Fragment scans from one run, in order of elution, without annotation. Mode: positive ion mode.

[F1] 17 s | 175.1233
mass/charge, int [%]
70.071, 100
71.074, 6
72.087, 6
98.066, 5
105.008, 9
113.073, 8
116.074, 12
130.102, 20
159.081, 4
162.998, 7

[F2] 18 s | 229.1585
mass/charge, int [%]
70.072, 20
100.081, 26
114.060, 13
114.097, 8
142.091, 98
143.093, 7
158.071, 7
163.000, 8
170.087, 5
184.018, 5
190.995, 5
196.064, 5
204.073, 5
229.159, 100

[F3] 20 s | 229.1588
mass/charge, int [%]
70.072, 18
84.965, 9
96.087, 6
98.982, 5
100.081, 13
114.061, 9
114.097, 10
124.082, 6
131.024, 5
142.091, 100
162.998, 10
187.013, 5
196.064, 5
229.159, 82

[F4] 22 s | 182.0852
mass/charge, int [%]
91.060, 100
95.055, 42
105.050, 12
107.055, 18
109.069, 5
113.014, 7
118.070, 8
119.054, 69
120.059, 4
123.049, 50
131.024, 22
136.080, 67
147.049, 7
149.035, 16

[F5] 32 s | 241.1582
mass/charge, int [%]
84.087, 9
86.102, 8
110.075, 6
136.082, 15
162.059, 10
162.100, 4
172.086, 11
190.096, 6
190.993, 5
195.039, 5
196.099, 11
218.091, 9
218.987, 5
241.158, 100

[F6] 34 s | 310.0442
mass/charge, int [%]
84.087, 8
86.101, 8
91.062, 5
98.981, 9
132.106, 9
136.080, 18
162.061, 11
201.984, 11
213.131, 5
219.995, 52
238.006, 100
239.010, 9
240.013, 5
256.017, 38

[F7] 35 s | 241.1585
mass/charge, int [%]
84.087, 9
86.102, 6
91.059, 4
128.111, 5
130.091, 5
134.066, 6
136.081, 16
150.061, 7
162.061, 23
168.106, 5
196.103, 11
208.043, 6
213.049, 5
241.158, 100

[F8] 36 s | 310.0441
mass/charge, int [%]
84.087, 8
136.081, 20
162.059, 10
201.984, 8
213.128, 7
219.996, 62
238.006, 100
239.009, 7
240.038, 5
250.024, 5
254.056, 6
256.015, 52
264.038, 5

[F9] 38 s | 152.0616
mass/charge, int [%]
82.045, 10
86.998, 41
96.993, 10
100.027, 14
104.055, 13
105.008, 30
110.040, 42
116.055, 10
123.018, 22
128.024, 13
133.057, 17
135.036, 100
136.039, 11
152.061, 29

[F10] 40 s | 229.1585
mass/charge, int [%]
70.072, 13
96.087, 8
114.060, 8
124.080, 6
142.091, 100
143.094, 6
229.159, 74

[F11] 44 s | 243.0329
mass/charge, int [%]
116.077, 6
134.065, 21
144.050, 6
162.059, 100
163.063, 9
172.012, 8
185.046, 7
190.022, 21
208.032, 22
218.016, 7
226.042, 14
236.026, 13
238.007, 10
241.159, 26

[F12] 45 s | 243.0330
mass/charge, int [%]
116.055, 12
134.065, 26
144.050, 10
162.059, 100
163.064, 8
172.011, 10
190.021, 19
208.032, 33
218.016, 9
219.996, 8
226.042, 18
236.028, 14
238.007, 8
241.158, 20

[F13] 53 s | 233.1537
mass/charge, int [%]
70.072, 14
74.067, 100
84.086, 44
86.102, 86
103.060, 21
110.075, 20
116.077, 17
120.086, 28
132.105, 24
160.047, 13
187.146, 17
198.938, 41
216.945, 53
230.941, 13

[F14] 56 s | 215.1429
mass/charge, int [%]
70.073, 37
72.087, 20
84.086, 6
84.965, 37
86.102, 6
98.981, 7
102.978, 7
116.075, 100
117.078, 6
125.079, 8
128.990, 7
156.982, 10
158.932, 10
174.987, 9

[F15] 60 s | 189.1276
mass/charge, int [%]
72.088, 7
84.086, 13
86.103, 100
132.108, 25
143.125, 6
170.033, 6
176.988, 6

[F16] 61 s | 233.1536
mass/charge, int [%]
74.067, 100
84.050, 6
84.087, 19
84.965, 7
86.102, 85
132.107, 45
136.081, 6
142.128, 13
146.065, 9
162.059, 7
169.138, 6
187.150, 17
198.932, 24
216.946, 21

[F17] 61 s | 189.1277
mass/charge, int [%]
84.087, 9
86.102, 100
110.983, 5
128.053, 13
130.070, 7
130.093, 8
132.109, 16
134.950, 7
146.066, 14
170.032, 5
170.970, 5
176.985, 8

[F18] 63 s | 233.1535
mass/charge, int [%]
70.072, 7
74.066, 100
84.052, 7
84.088, 11
84.967, 9
86.103, 85
120.084, 8
132.107, 31
146.066, 12
162.061, 10
169.139, 8
187.147, 10
198.933, 14
216.945, 24

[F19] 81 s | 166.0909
mass/charge, int [%]
79.061, 8
84.966, 32
91.058, 7
93.075, 11
95.056, 6
102.976, 7
103.059, 97
104.063, 9
105.050, 13
117.062, 7
120.085, 100
121.090, 10
133.987, 5
142.991, 5

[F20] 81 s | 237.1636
mass/charge, int [%]
72.087, 6
107.055, 100
108.057, 10
120.085, 12
121.071, 10
149.063, 9
168.928, 5
174.989, 4
183.917, 10
198.933, 9
213.926, 4
216.945, 9
220.137, 24
234.955, 73

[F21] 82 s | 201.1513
mass/charge, int [%]
70.074, 9
72.941, 10
84.965, 8
86.103, 14
130.100, 9
140.963, 19
156.977, 11
158.974, 35
168.970, 9
174.990, 41
175.991, 12
176.985, 100
184.970, 9
194.997, 37

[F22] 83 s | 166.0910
mass/charge, int [%]
84.966, 42
91.060, 9
93.075, 8
95.055, 4
102.975, 7
103.060, 86
104.063, 5
105.049, 16
117.062, 5
120.086, 100
121.089, 5
133.984, 6
142.989, 6
145.059, 4

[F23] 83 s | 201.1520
mass/charge, int [%]
86.103, 19
112.092, 9
116.076, 11
125.007, 9
130.105, 9
140.965, 16
156.979, 22
158.974, 45
174.989, 35
175.123, 22
175.979, 9
176.986, 100
184.972, 12
194.994, 14

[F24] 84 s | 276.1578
mass/charge, int [%]
86.103, 7
132.107, 9
136.080, 10
143.123, 5
198.934, 16
216.945, 15
234.956, 100
235.953, 8
236.953, 8
252.968, 26

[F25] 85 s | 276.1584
mass/charge, int [%]
86.102, 7
116.075, 4
132.108, 8
136.080, 11
198.936, 7
216.945, 13
234.955, 100
235.955, 11
236.957, 6
252.966, 16

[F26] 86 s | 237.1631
mass/charge, int [%]
72.087, 13
107.054, 100
108.057, 4
120.084, 5
121.069, 6
149.064, 7
198.935, 7
216.943, 10
220.138, 21
234.956, 44

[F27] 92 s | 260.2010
mass/charge, int [%]
84.966, 9
86.103, 14
128.112, 13
130.091, 11
194.913, 8
198.934, 16
199.933, 8
212.922, 9
216.941, 18
230.935, 16
234.955, 100
236.952, 26
248.943, 11
252.965, 21

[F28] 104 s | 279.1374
mass/charge, int [%]
70.072, 4
91.060, 17
116.076, 26
119.054, 15
123.083, 4
136.080, 100
137.082, 7
234.955, 4
235.952, 8

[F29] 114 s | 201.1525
mass/charge, int [%]
86.101, 12
106.998, 12
118.070, 32
132.086, 13
140.966, 14
143.078, 15
146.066, 17
156.978, 15
158.976, 34
174.988, 43
175.122, 12
176.985, 100
184.974, 15
194.995, 28

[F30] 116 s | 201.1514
mass/charge, int [%]
86.101, 15
118.069, 18
125.004, 10
140.965, 19
143.077, 10
146.065, 9
150.958, 11
156.978, 24
158.974, 52
174.989, 33
176.985, 100
177.985, 8
184.972, 14
194.994, 22

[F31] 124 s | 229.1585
mass/charge, int [%]
69.078, 5
70.071, 29
84.087, 6
84.964, 5
86.103, 66
110.077, 5
116.076, 100
117.075, 5
118.947, 5
134.951, 5
158.971, 5
174.989, 6
176.985, 4
200.952, 5

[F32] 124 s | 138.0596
mass/charge, int [%]
78.040, 35
79.048, 22
95.042, 5
96.049, 22
108.048, 11
124.046, 10
138.060, 100

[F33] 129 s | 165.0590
mass/charge, int [%]
84.966, 100
102.977, 9
120.084, 9
120.987, 11
123.050, 11
124.979, 10
133.984, 13
137.067, 5
142.991, 28

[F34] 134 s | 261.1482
mass/charge, int [%]
84.050, 100
86.103, 46
130.058, 27
132.086, 14
132.106, 14
142.056, 34
144.085, 18
159.097, 29
198.117, 24
221.018, 19
234.956, 45
236.955, 17
239.027, 17
244.937, 19

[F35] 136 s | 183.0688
mass/charge, int [%]
91.060, 21
95.056, 9
97.974, 34
109.070, 12
113.969, 37
118.946, 10
119.055, 19
123.049, 100
131.978, 15
137.064, 56
138.970, 15
156.978, 32
174.989, 36
176.985, 23

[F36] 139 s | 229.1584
mass/charge, int [%]
70.072, 22
72.088, 25
86.103, 61
116.076, 100
117.078, 4

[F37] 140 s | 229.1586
mass/charge, int [%]
70.072, 30
72.087, 32
86.102, 45
116.076, 100
132.107, 4

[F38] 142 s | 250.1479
mass/charge, int [%]
70.071, 7
84.086, 7
110.076, 12
122.040, 7
132.089, 5
137.065, 100
138.065, 8
156.082, 6
158.099, 5
172.083, 5
175.125, 7
198.934, 9
216.944, 10
234.955, 43

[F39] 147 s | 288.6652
mass/charge, int [%]
70.071, 18
84.051, 14
84.086, 23
86.101, 12
107.055, 100
110.075, 16
112.093, 12
120.085, 33
129.108, 25
130.091, 27
147.116, 13
162.987, 26
180.997, 19
244.169, 20

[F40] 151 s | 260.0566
mass/charge, int [%]
70.072, 33
84.051, 67
86.102, 59
110.076, 37
116.076, 30
120.086, 38
130.099, 29
138.096, 35
158.097, 34
170.065, 35
175.121, 45
183.116, 53
200.145, 23
234.956, 100

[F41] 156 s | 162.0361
mass/charge, int [%]
79.060, 6
89.044, 38
106.070, 8
107.055, 13
116.055, 100
117.060, 13
133.056, 11
134.065, 40
135.068, 5
144.050, 62
145.056, 13
146.065, 7
148.011, 5
148.043, 6

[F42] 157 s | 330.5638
mass/charge, int [%]
162.060, 100
163.063, 9
190.054, 5
202.021, 7
210.048, 8
220.032, 10
228.058, 5
238.042, 13
246.011, 7
254.037, 6
256.053, 13
264.022, 17
282.032, 39
300.042, 5

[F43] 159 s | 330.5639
mass/charge, int [%]
144.049, 5
162.060, 100
163.063, 9
190.054, 6
202.022, 7
210.048, 8
220.032, 10
228.058, 5
238.042, 13
246.011, 6
254.037, 7
256.053, 13
264.021, 17
282.031, 35

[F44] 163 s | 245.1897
mass/charge, int [%]
85.034, 7
86.102, 31
116.054, 8
120.087, 6
134.065, 9
144.049, 17
162.060, 100
192.038, 11
202.023, 15
210.047, 19
220.032, 18
228.058, 12
236.026, 9
238.042, 26

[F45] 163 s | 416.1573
mass/charge, int [%]
86.103, 4
99.050, 6
103.044, 4
110.065, 15
116.077, 5
127.044, 17
134.065, 5
152.075, 6
156.082, 4
162.060, 100
163.062, 10
190.054, 20
208.064, 31
282.032, 5

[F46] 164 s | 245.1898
mass/charge, int [%]
84.087, 9
86.102, 100
87.105, 7
116.055, 9
120.086, 20
134.066, 10
144.049, 12
162.060, 82
192.038, 13
202.022, 11
210.048, 24
220.032, 12
228.058, 13
238.043, 21

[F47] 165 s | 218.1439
mass/charge, int [%]
84.087, 6
86.102, 9
103.060, 37
105.050, 9
116.075, 9
120.086, 100
121.090, 12
144.051, 6
144.085, 14
145.087, 5
150.072, 9
158.098, 7
162.062, 7
175.124, 16

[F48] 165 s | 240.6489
mass/charge, int [%]
84.086, 15
86.103, 6
93.075, 4
103.060, 25
110.076, 7
114.097, 5
120.086, 100
121.091, 8
129.107, 6
130.091, 18
147.119, 5
159.118, 11
161.053, 6
162.061, 9

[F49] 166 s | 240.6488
mass/charge, int [%]
72.089, 7
84.086, 25
86.103, 5
103.060, 23
105.048, 5
110.076, 8
114.096, 4
120.086, 100
121.089, 8
130.091, 14
147.118, 4
159.119, 17
161.053, 5

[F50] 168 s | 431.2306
mass/charge, int [%]
70.071, 23
72.087, 19
110.077, 37
120.086, 100
129.107, 26
130.091, 25
136.081, 36
147.118, 28
212.107, 18
219.152, 33
229.160, 60
269.127, 34
275.176, 22
323.138, 21

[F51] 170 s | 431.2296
mass/charge, int [%]
70.071, 21
72.086, 22
86.102, 31
110.077, 50
120.086, 100
129.107, 25
130.091, 22
136.081, 32
147.119, 29
217.121, 17
219.153, 25
229.159, 41
273.138, 17
275.176, 22

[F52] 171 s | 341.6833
mass/charge, int [%]
86.102, 21
110.077, 100
156.081, 7
162.061, 18
167.075, 14
178.054, 41
207.093, 7
221.108, 9
249.101, 9
252.111, 11
253.098, 8
267.112, 9
306.123, 14
324.134, 16

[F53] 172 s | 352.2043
mass/charge, int [%]
84.087, 29
86.103, 100
110.077, 34
129.107, 72
130.092, 24
136.080, 58
143.123, 42
147.117, 22
156.107, 46
182.085, 26
187.148, 63
201.128, 100
215.143, 19
261.161, 38

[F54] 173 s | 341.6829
mass/charge, int [%]
86.102, 23
102.060, 6
110.076, 100
162.060, 10
167.075, 11
178.055, 29
207.091, 6
221.108, 8
249.102, 6
252.114, 7
253.097, 6
267.111, 8
306.122, 11
324.134, 14

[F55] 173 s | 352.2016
mass/charge, int [%]
84.087, 28
86.102, 100
120.085, 26
129.107, 68
136.080, 79
141.108, 24
143.122, 23
156.106, 35
157.104, 22
165.058, 24
182.086, 30
187.148, 30
201.127, 64
215.142, 35

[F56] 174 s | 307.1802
mass/charge, int [%]
70.072, 100
86.102, 13
110.077, 14
112.092, 86
120.085, 11
128.075, 27
130.070, 8
137.064, 37
156.084, 8
170.102, 12
175.124, 10
203.038, 9
264.209, 8
307.176, 10

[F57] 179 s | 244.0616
mass/charge, int [%]
69.075, 9
84.086, 13
86.102, 100
87.104, 6
102.096, 5
110.077, 10
120.085, 15
130.070, 6
140.055, 5
144.083, 5
146.063, 4
210.051, 7
238.042, 8
244.061, 7

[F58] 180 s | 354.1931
mass/charge, int [%]
84.087, 14
86.102, 21
120.085, 100
130.091, 17
136.080, 15
143.123, 11
146.066, 18
147.118, 21
167.075, 27
191.123, 12
202.087, 13
230.080, 14
280.159, 14
308.198, 21

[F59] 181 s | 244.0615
mass/charge, int [%]
84.086, 21
86.102, 100
103.061, 8
110.077, 10
116.055, 8
120.086, 9
146.066, 17
162.060, 18
172.048, 8
178.056, 8
202.022, 15
220.031, 26
238.043, 27
244.063, 11

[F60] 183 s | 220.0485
mass/charge, int [%]
107.055, 21
117.063, 9
118.072, 12
128.055, 38
130.069, 10
145.056, 10
146.065, 100
147.069, 10
162.059, 10
174.028, 7
184.012, 10
186.028, 8
202.021, 41
204.040, 9

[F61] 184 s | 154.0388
mass/charge, int [%]
102.051, 12
104.057, 14
105.053, 8
118.049, 5
128.054, 83
129.061, 100
130.069, 32
132.049, 52
133.055, 11
134.028, 11
144.050, 12
145.056, 12
146.066, 82
147.068, 9

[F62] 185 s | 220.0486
mass/charge, int [%]
107.055, 18
117.064, 13
118.071, 13
120.084, 7
128.055, 41
130.069, 9
132.049, 11
145.056, 12
146.065, 100
156.061, 9
162.059, 16
174.023, 9
184.012, 17
202.022, 35

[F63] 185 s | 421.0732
mass/charge, int [%]
86.102, 17
136.080, 22
146.065, 18
222.047, 16
230.016, 16
238.043, 15
240.059, 13
248.027, 45
263.143, 14
266.037, 100
267.041, 14
276.198, 21
321.219, 16
339.232, 32

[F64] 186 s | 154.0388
mass/charge, int [%]
102.053, 19
104.057, 10
105.050, 8
110.071, 7
117.063, 12
118.068, 5
128.054, 72
129.062, 100
130.070, 34
132.050, 34
133.055, 9
144.050, 13
145.060, 5
146.065, 59

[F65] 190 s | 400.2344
mass/charge, int [%]
72.087, 16
84.086, 18
86.102, 31
110.076, 12
120.086, 27
129.108, 100
169.102, 12
173.133, 15
175.124, 11
187.113, 13
187.149, 13
201.128, 52
215.144, 50
240.138, 31

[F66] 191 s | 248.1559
mass/charge, int [%]
84.087, 14
91.060, 11
107.054, 15
112.117, 23
113.076, 12
119.054, 7
120.062, 9
131.054, 11
155.123, 61
179.090, 8
182.077, 7
210.072, 15
225.095, 100
226.099, 14

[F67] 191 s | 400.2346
mass/charge, int [%]
72.087, 19
84.087, 26
86.102, 46
110.076, 15
120.086, 100
129.107, 45
136.081, 23
141.107, 20
159.094, 25
169.102, 21
187.149, 19
191.122, 16
201.129, 30
215.144, 33

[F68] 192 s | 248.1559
mass/charge, int [%]
84.087, 16
91.060, 11
107.054, 12
112.117, 23
113.076, 14
119.054, 7
120.062, 9
131.055, 12
155.123, 61
179.090, 8
182.076, 8
210.071, 15
225.095, 100
226.097, 14

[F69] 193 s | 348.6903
mass/charge, int [%]
84.050, 6
84.086, 6
86.102, 36
101.075, 16
110.077, 44
120.086, 23
129.108, 7
136.082, 9
142.128, 19
143.122, 15
156.080, 11
169.138, 6
187.148, 100
188.151, 15

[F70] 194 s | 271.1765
mass/charge, int [%]
84.087, 14
107.055, 100
112.117, 40
113.076, 10
121.070, 21
135.049, 21
150.072, 49
155.123, 53
163.080, 24
165.095, 23
191.075, 45
206.123, 11
223.032, 14
241.042, 14

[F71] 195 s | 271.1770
mass/charge, int [%]
84.087, 19
107.054, 100
108.057, 9
112.117, 42
113.076, 11
121.070, 14
135.049, 22
148.057, 8
150.072, 54
155.123, 48
163.081, 20
165.096, 22
191.074, 39
206.122, 13

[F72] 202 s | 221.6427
mass/charge, int [%]
107.055, 100
108.058, 6
121.070, 5
134.065, 4
144.050, 7
162.060, 36
206.121, 21

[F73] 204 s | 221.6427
mass/charge, int [%]
105.050, 5
107.055, 100
108.058, 7
121.070, 5
134.065, 6
144.049, 8
162.059, 39
206.122, 20

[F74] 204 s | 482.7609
mass/charge, int [%]
70.072, 18
86.103, 35
110.076, 13
136.081, 33
159.097, 15
175.122, 15
185.098, 21
187.148, 100
213.091, 29
215.143, 29
226.123, 16
294.185, 17
296.126, 17
425.219, 20

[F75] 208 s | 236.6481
mass/charge, int [%]
84.089, 5
107.054, 67
108.057, 5
122.041, 10
137.064, 100
138.065, 8
145.033, 6
147.097, 6
161.111, 5
173.076, 8
179.076, 7
191.088, 11
206.120, 8
234.951, 6

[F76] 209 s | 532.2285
mass/charge, int [%]
86.102, 48
110.076, 48
120.086, 33
130.070, 29
136.080, 100
159.092, 22
165.060, 35
182.086, 51
185.134, 20
201.128, 38
215.144, 22
229.122, 59
239.107, 28
366.176, 33

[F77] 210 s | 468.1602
mass/charge, int [%]
107.054, 8
120.086, 5
137.065, 15
147.049, 5
206.122, 82
235.148, 6
236.132, 36
250.147, 12
277.193, 6
294.222, 8
307.204, 9
324.231, 9
455.257, 38
468.159, 100

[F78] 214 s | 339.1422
mass/charge, int [%]
70.072, 17
86.102, 29
116.076, 24
120.086, 100
121.090, 30
172.034, 28
190.043, 29
208.053, 26
228.107, 28
244.101, 22
245.109, 53
251.107, 25
254.113, 37
319.102, 18

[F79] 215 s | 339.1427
mass/charge, int [%]
70.071, 29
86.102, 45
116.076, 45
120.085, 98
143.123, 34
172.032, 40
190.044, 36
208.054, 43
228.105, 48
245.109, 100
251.109, 37
254.113, 63
257.109, 30
319.098, 30

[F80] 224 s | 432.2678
mass/charge, int [%]
86.102, 24
110.076, 10
120.086, 11
130.070, 11
136.081, 46
147.119, 9
159.097, 19
170.063, 9
187.112, 14
215.108, 10
228.067, 100
273.127, 47
274.129, 10
279.100, 17

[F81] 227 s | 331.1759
mass/charge, int [%]
86.104, 4
137.101, 4
145.106, 4
159.122, 5
241.199, 6
251.185, 9
259.156, 94
259.209, 6
260.159, 13
269.197, 10
287.205, 10
331.176, 100

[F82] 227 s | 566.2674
mass/charge, int [%]
86.102, 23
110.077, 35
120.086, 34
130.070, 86
132.108, 22
136.080, 28
159.097, 100
212.107, 21
215.146, 22
233.154, 29
234.141, 29
235.122, 41
331.154, 37
563.288, 25

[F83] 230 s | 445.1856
mass/charge, int [%]
72.088, 10
86.103, 48
120.086, 24
132.106, 11
136.081, 44
159.096, 23
173.134, 38
185.170, 20
206.121, 54
207.125, 11
213.164, 12
249.162, 9
377.216, 36
445.185, 100

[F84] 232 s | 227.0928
mass/charge, int [%]
107.054, 78
122.040, 27
137.064, 100
160.996, 27
167.065, 11
174.991, 19
179.006, 36
184.974, 15
187.079, 18
197.016, 43
205.092, 12
211.080, 33
215.026, 25
227.092, 11

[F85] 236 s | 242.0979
mass/charge, int [%]
94.047, 7
122.041, 14
137.064, 100
138.068, 9
150.073, 8
160.996, 24
174.048, 5
179.006, 36
197.016, 39
198.022, 6
211.032, 6
211.079, 8
215.027, 23
229.090, 11

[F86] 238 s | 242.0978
mass/charge, int [%]
94.047, 8
122.042, 17
137.065, 100
138.068, 9
150.072, 6
160.996, 24
174.048, 6
179.007, 36
187.080, 6
197.017, 41
211.081, 8
215.027, 21
229.090, 13
242.098, 6

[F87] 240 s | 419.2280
mass/charge, int [%]
137.063, 5
159.096, 11
208.076, 4
347.207, 100
348.211, 19
419.228, 88

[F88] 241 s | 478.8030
mass/charge, int [%]
86.102, 56
110.077, 100
116.076, 32
120.086, 82
130.056, 30
130.090, 34
147.119, 36
187.148, 79
207.116, 27
215.145, 33
223.159, 80
251.153, 81
263.143, 32
464.317, 63

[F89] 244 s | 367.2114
mass/charge, int [%]
93.075, 10
110.075, 27
120.084, 16
121.108, 9
137.065, 9
145.106, 11
162.019, 8
171.080, 8
178.138, 15
223.157, 25
251.153, 9
321.093, 8
365.193, 21
367.212, 100

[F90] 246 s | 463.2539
mass/charge, int [%]
86.103, 14
104.059, 7
110.076, 17
120.086, 13
133.036, 9
137.064, 8
150.063, 11
156.082, 17
282.193, 6
344.172, 7
391.232, 77
392.237, 21
461.304, 8
463.253, 100

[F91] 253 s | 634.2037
mass/charge, int [%]
534.221, 15
535.225, 5
536.238, 100
537.241, 36
538.238, 9
554.249, 10

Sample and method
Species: Mus musculus
MS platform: impact
Study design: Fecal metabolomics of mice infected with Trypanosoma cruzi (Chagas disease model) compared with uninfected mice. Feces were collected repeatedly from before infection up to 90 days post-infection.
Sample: infection phase: post; time: day 24 post-infection; extract: 50% methanol; health: healthy; latitude and longitude as deposited: 32.84 N, 117.26 W; treatment: uninfected control; method: LC-MS C18 positive ESI, maXis Impact; material: feces
Accession: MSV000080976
